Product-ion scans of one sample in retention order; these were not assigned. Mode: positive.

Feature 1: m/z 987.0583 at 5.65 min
[230.120,6],
[244.130,7],
[245.113,100],
[314.181,10],
[342.163,9],
[342.178,11],
[344.186,12],
[455.270,15],
[456.277,8],
[537.294,7],
[583.325,18],
[620.305,10],
[622.383,6],
[778.287,6],
[800.481,8],
[827.440,27],
[828.446,18],
[865.749,6],
[893.409,7],
[926.500,7],
[956.478,7],
[984.509,6]

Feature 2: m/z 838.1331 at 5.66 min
[197.128,7],
[226.119,10],
[245.113,100],
[246.115,13],
[296.195,7],
[340.161,22],
[342.180,15],
[355.163,8],
[425.254,7],
[427.266,6],
[453.243,18],
[455.264,11],
[472.293,6],
[545.791,6],
[555.326,6],
[583.322,36],
[584.327,14],
[638.350,12],
[653.364,15],
[654.363,7],
[821.416,8],
[827.427,13]

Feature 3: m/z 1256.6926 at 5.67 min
[245.113,90],
[340.159,7],
[343.189,6],
[355.162,8],
[373.174,12],
[425.248,6],
[453.249,15],
[455.270,15],
[583.320,56],
[584.319,17],
[585.336,7],
[635.358,13],
[653.364,55],
[654.370,18],
[827.432,100],
[828.430,47],
[829.425,14],
[926.502,9],
[927.495,9],
[1032.599,14],
[1033.613,8],
[1061.590,6]

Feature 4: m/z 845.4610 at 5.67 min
[169.137,7],
[201.124,7],
[226.116,12],
[245.113,100],
[246.117,21],
[308.202,9],
[342.181,18],
[409.247,7],
[425.246,9],
[453.248,22],
[455.263,18],
[472.293,9],
[522.274,8],
[545.797,7],
[583.322,37],
[584.323,9],
[635.339,8],
[638.358,16],
[653.364,19],
[654.356,7],
[827.427,11],
[843.402,52]

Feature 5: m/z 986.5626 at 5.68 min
[167.124,6],
[183.145,11],
[191.034,7],
[228.144,6],
[245.114,100],
[246.110,10],
[301.072,8],
[342.180,12],
[355.157,18],
[373.173,10],
[395.268,7],
[417.198,6],
[455.261,7],
[555.347,7],
[583.316,26],
[638.347,8],
[791.997,7],
[827.426,27],
[828.430,18],
[904.461,7],
[950.283,6],
[984.455,12]

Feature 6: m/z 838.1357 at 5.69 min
[217.134,8],
[226.118,9],
[245.114,100],
[246.115,18],
[340.164,21],
[342.182,16],
[425.256,8],
[427.270,8],
[453.246,24],
[455.268,15],
[472.292,9],
[540.270,8],
[555.327,7],
[583.324,40],
[584.325,12],
[638.355,15],
[639.364,8],
[653.362,17],
[821.426,14],
[822.431,7],
[827.433,17],
[828.428,7]

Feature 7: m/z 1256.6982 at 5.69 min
[226.120,8],
[245.112,77],
[246.122,13],
[340.168,10],
[342.183,9],
[355.165,8],
[409.247,9],
[453.247,9],
[455.271,16],
[583.326,50],
[584.322,20],
[635.346,16],
[636.342,8],
[638.349,8],
[653.361,34],
[654.368,12],
[827.429,100],
[828.435,58],
[829.426,10],
[926.494,16],
[927.482,8],
[1032.622,10]

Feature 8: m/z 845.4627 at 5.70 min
[197.129,16],
[209.090,13],
[226.118,26],
[245.113,100],
[246.112,9],
[340.163,16],
[342.184,21],
[344.175,11],
[425.247,10],
[453.242,22],
[455.257,11],
[522.270,11],
[537.304,18],
[555.333,11],
[583.317,28],
[584.329,28],
[635.337,10],
[636.337,10],
[638.345,22],
[653.365,36],
[654.370,13],
[843.390,44]

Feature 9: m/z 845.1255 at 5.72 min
[126.058,11],
[201.122,14],
[208.109,13],
[218.129,14],
[226.120,15],
[243.144,10],
[245.114,100],
[246.116,20],
[340.163,14],
[342.180,16],
[453.245,18],
[455.265,16],
[537.311,12],
[551.317,13],
[583.324,26],
[638.346,14],
[653.315,13],
[653.360,18],
[654.367,12],
[828.442,10],
[834.469,10],
[843.405,41]

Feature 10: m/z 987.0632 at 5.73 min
[228.115,8],
[245.113,100],
[246.118,15],
[342.175,23],
[472.308,9],
[525.322,8],
[583.328,34],
[584.328,14],
[609.371,10],
[621.877,8],
[638.354,12],
[740.377,8],
[751.441,13],
[819.318,8],
[827.412,27],
[828.446,12],
[829.436,14],
[887.641,8],
[957.526,8],
[984.482,38],
[985.419,8],
[985.489,21]

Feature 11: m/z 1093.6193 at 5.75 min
[199.104,7],
[200.137,9],
[227.103,15],
[228.106,6],
[229.115,10],
[247.133,8],
[343.188,6],
[344.181,100],
[345.186,19],
[455.261,7],
[537.313,6],
[555.334,5],
[583.324,31],
[584.328,6],
[865.499,7],
[866.485,12],
[926.496,47],
[927.496,21],
[928.513,7],
[1033.601,8],
[1034.615,7],
[1052.515,5]

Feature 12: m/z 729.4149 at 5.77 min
[155.116,14],
[183.112,20],
[199.106,21],
[200.139,84],
[217.132,30],
[227.102,35],
[228.134,22],
[229.116,22],
[308.201,12],
[342.181,33],
[344.180,100],
[345.187,18],
[409.243,12],
[427.271,17],
[455.263,28],
[472.283,13],
[486.269,15],
[583.320,62],
[584.330,15],
[620.334,13],
[638.344,28],
[682.389,13]

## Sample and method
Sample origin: Staphylococcus aureus
Instrument: impact
Study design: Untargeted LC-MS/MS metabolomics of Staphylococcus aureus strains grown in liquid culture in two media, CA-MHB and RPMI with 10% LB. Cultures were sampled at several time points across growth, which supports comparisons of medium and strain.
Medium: RPMI + 10% LB
Method: positive polarity, MS2
Strain: TCH1516
Time: 0.5 h
Project: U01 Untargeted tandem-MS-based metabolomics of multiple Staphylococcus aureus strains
